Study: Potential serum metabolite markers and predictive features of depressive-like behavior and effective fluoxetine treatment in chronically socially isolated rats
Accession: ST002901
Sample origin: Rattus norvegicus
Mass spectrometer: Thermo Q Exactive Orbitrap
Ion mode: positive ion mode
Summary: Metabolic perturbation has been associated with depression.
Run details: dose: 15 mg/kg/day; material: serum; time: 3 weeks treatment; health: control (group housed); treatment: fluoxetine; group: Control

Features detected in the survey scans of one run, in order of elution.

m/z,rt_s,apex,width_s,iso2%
186.0758,329,3.4e4,23,-
165.0907,329,2.5e4,13,-
136.0214,329,2.4e4,34,-
136.0755,329,2.1e4,24,-
213.1230,329,2.0e4,17,-
158.1285,329,1.9e4,20,-
144.9819,332,1.2e6,33,-
245.0763,332,9.0e5,17,-
329.1270,332,3.7e5,20,-
489.1454,332,3.2e5,14,-
180.0652,332,3.2e5,17,-
173.0918,332,3.1e5,17,-
225.0060,332,2.9e5,20,-
128.0704,332,2.5e5,24,-
145.0493,332,2.2e5,20,-
127.0864,332,2.2e5,17,-
242.0322,332,2.2e5,20,-
503.1281,332,1.1e5,17,-
484.4352,332,1.0e5,14,-
154.0608,332,6.7e4,14,-
246.2420,332,5.8e4,24,-
215.1388,332,4.9e4,24,-
201.1674,332,4.2e4,34,-
256.1094,332,2.9e4,20,-
259.0588,332,2.6e4,14,-
202.1071,332,2.6e4,23,-
479.2197,332,2.3e4,20,-
628.5357,332,2.2e4,76,-
887.5588,332,2.1e4,24,-
162.0547,336,8.6e5,20,-
202.0529,336,1.1e5,20,-
184.0366,336,4.3e4,24,-
257.1124,336,4.1e4,107,-
197.0918,336,3.3e4,24,-
121.1010,336,2.0e4,30,-
233.1127,339,1.1e6,20,-
448.3411,339,1.0e6,14,-
170.1172,339,2.7e5,53,-
454.3887,339,2.3e5,17,-
456.4039,339,1.5e5,14,-
216.1954,339,7.0e4,24,-
250.0376,339,6.8e4,24,-
263.0870,339,6.8e4,17,-
240.1951,339,6.3e4,14,-
222.1848,339,6.1e4,14,-
175.0711,339,4.9e4,20,-
263.9932,339,4.4e4,17,-
126.0218,339,4.3e4,24,-
191.1025,339,4.1e4,14,-
226.1796,339,3.8e4,31,-
127.1228,339,3.6e4,17,-
280.0480,339,3.1e4,14,-
119.0602,339,3.0e4,27,-
200.0915,339,2.4e4,37,-
452.3725,343,2.1e5,17,-
123.0914,343,1.7e5,17,-
450.3572,343,1.0e5,20,-
111.0915,343,8.1e4,31,-
379.1674,343,6.6e4,20,-
446.3247,343,5.9e4,14,-
152.1068,343,4.9e4,37,-
344.2272,343,2.0e4,57,-
533.3243,346,4.1e5,20,-
163.0862,346,3.5e5,14,-
83.0695,346,1.4e5,17,-
83.0529,346,1.2e5,24,-
83.0515,346,9.8e4,17,-
480.2764,346,9.7e4,24,-
177.1383,346,9.3e4,17,-
146.0597,346,8.7e4,24,-
516.2979,346,7.9e4,17,-
442.3875,346,6.2e4,14,-
498.2870,346,5.9e4,14,-
809.4426,346,5.0e4,17,-
253.1539,346,4.9e4,13,-
207.1125,346,3.3e4,27,-
139.1115,346,3.2e4,20,-
440.3723,346,3.1e4,14,-
133.0632,346,3.0e4,50,-
178.1222,346,2.6e4,70,-
210.0756,349,1.4e6,20,-
191.0770,349,1.4e6,13,-
144.9818,349,1.2e6,27,-
120.0805,349,9.1e5,24,-
60.0446,349,8.0e5,87,-
88.0391,349,7.6e5,103,-
116.0704,349,6.7e5,41,-
213.0589,349,6.4e5,13,-
414.3565,349,5.7e5,13,-
310.1275,349,3.9e5,17,-
350.1200,349,3.4e5,24,-
208.0964,349,3.2e5,20,-
200.1641,349,3.2e5,37,-
148.0713,349,1.8e5,13,-
412.3409,349,1.8e5,13,-
337.1617,349,1.6e5,17,-
162.0909,349,1.4e5,20,-
61.0408,349,1.1e5,10,-
85.0274,349,9.8e4,13,-
144.0805,349,9.8e4,34,-
131.0449,349,9.7e4,13,-
292.1171,349,8.6e4,17,-
360.1471,349,6.1e4,20,-
264.1225,349,6.0e4,13,-
212.1487,349,5.5e4,90,-
218.1238,349,4.9e4,13,-
82.0332,349,4.7e4,13,-
384.3094,349,4.5e4,17,-
137.0959,349,3.7e4,20,-
85.0258,349,3.7e4,30,-
83.0108,349,2.4e4,27,-
256.1751,349,2.4e4,20,-
179.1177,349,2.0e4,30,-
127.0499,353,5.6e5,17,-
422.3250,353,2.5e5,14,-
134.0962,353,2.3e4,17,-
396.3096,356,5.9e5,13,-
147.0913,356,2.8e5,17,-
394.2936,356,2.0e5,17,-
514.2820,356,1.4e5,13,-
531.3081,356,1.4e5,17,-
350.2314,356,1.3e5,13,-
626.4754,356,7.3e4,13,-
209.1280,356,5.5e4,14,-
392.2777,356,3.6e4,23,-
220.0632,356,3.0e4,27,-
156.1015,356,2.1e4,37,-
104.1067,359,1.3e6,24,-
386.3251,359,4.3e5,13,-
158.1536,359,8.4e4,24,-
270.2052,359,7.7e4,13,-
238.1099,359,4.4e4,56,-
61.0413,359,4.3e4,17,-
168.1379,359,3.6e4,60,-
136.1118,359,3.1e4,146,-
219.0970,363,1.1e6,17,-
368.2783,363,9.7e5,14,-
84.0572,363,7.5e5,23,-
303.0700,363,5.9e5,33,-
139.0498,363,3.9e5,17,-
123.0550,363,2.8e5,123,-
127.0387,363,2.8e5,50,-
308.2209,363,2.8e5,10,-
163.0498,363,2.5e5,14,-
492.1848,363,2.5e5,14,-
130.0496,363,2.5e5,20,-
118.1223,363,2.4e5,20,-
294.1404,363,2.3e5,23,-
325.0518,363,2.1e5,27,-
185.0705,363,1.8e5,20,-
140.0338,363,1.7e5,14,-
154.1222,363,1.4e5,17,-
184.0599,363,1.2e5,20,-
146.1172,363,1.1e5,20,-
294.1316,363,9.2e4,27,-
83.0500,363,8.5e4,23,-
83.0396,363,6.2e4,50,-
202.0706,363,4.9e4,17,-
141.0655,363,4.6e4,23,-
145.0604,363,4.3e4,23,-
212.1276,363,4.0e4,27,-
238.0744,363,3.6e4,13,-
86.0234,363,3.5e4,54,-
80.0367,363,3.1e4,50,-
222.1485,363,3.0e4,27,-
196.1328,363,2.6e4,80,-
276.1433,366,1.4e6,23,-
174.1121,366,8.4e5,23,-
316.1356,366,6.8e5,27,-
258.1328,366,3.5e5,20,-
358.2939,366,2.4e5,13,-
230.1381,366,2.0e5,23,-
73.5372,366,1.2e5,23,-
248.1484,366,9.2e4,27,-
283.1602,366,8.0e4,27,-
85.0276,366,7.0e4,30,-
356.2783,366,6.2e4,13,-
198.1120,366,5.7e4,30,-
688.1962,366,5.2e4,13,-
61.0282,366,4.7e4,34,-
378.2406,366,3.3e4,33,-
210.1119,366,2.2e4,34,-
750.5381,366,1.9e4,30,-
113.1070,369,1.2e6,17,-
274.1100,369,1.8e5,13,-
300.1676,369,1.0e5,27,-
156.0651,369,1.0e5,13,-
315.0934,369,9.1e4,20,-
320.1517,369,8.5e4,20,-
244.1900,369,6.6e4,17,-
323.1526,369,6.5e4,23,-
466.1740,369,6.0e4,13,-
181.1292,369,5.8e4,30,-
700.4881,369,5.4e4,13,-
228.1588,369,4.8e4,30,-
294.1811,369,4.8e4,20,-
395.0498,369,4.0e4,13,-
100.0720,369,4.0e4,40,-
131.0894,369,4.0e4,70,-
134.1205,369,3.9e4,33,-
